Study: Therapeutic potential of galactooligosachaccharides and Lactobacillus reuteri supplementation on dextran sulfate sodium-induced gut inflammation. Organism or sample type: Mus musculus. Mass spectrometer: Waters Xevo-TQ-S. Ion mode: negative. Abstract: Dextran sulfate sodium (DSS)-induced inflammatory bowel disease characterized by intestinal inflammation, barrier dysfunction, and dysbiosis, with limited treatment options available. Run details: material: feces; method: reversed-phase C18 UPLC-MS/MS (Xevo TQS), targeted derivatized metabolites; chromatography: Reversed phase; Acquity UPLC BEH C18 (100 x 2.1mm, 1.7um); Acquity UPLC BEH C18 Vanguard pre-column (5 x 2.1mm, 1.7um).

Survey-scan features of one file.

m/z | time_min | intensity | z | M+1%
284.020 | 3.62 | 1.6e4 | - | -
288.800 | 3.72 | 7.1e3 | - | -
355.100 | 3.74 | 3.0e5 | - | -
320.100 | 3.74 | 1.1e6 | - | -
313.900 | 3.75 | 1.8e6 | - | -
237.800 | 3.82 | 5.6e4 | - | -
284.010 | 3.82 | 2.3e6 | - | -
288.800 | 3.82 | 5.8e5 | - | -
283.800 | 3.84 | 6.8e6 | - | -
284.020 | 3.85 | 2.1e4 | - | -
355.100 | 4.01 | 1.2e6 | - | -
313.900 | 4.02 | 1.9e4 | - | -
284.010 | 4.06 | 1.1e6 | - | -
283.800 | 4.06 | 6.9e4 | - | -
253.900 | 4.07 | 1.1e4 | - | -
284.020 | 4.11 | 1.1e6 | - | -
253.900 | 4.18 | 1.1e5 | - | -
283.800 | 4.22 | 4.9e3 | - | -
237.800 | 4.24 | 1.2e5 | - | -
284.020 | 4.27 | 5.1e3 | - | -
243.800 | 4.30 | 1.3e3 | - | -
253.900 | 4.34 | 4.3e3 | - | -
283.800 | 4.34 | 1.7e3 | - | -
253.900 | 4.38 | 3.1e3 | - | -
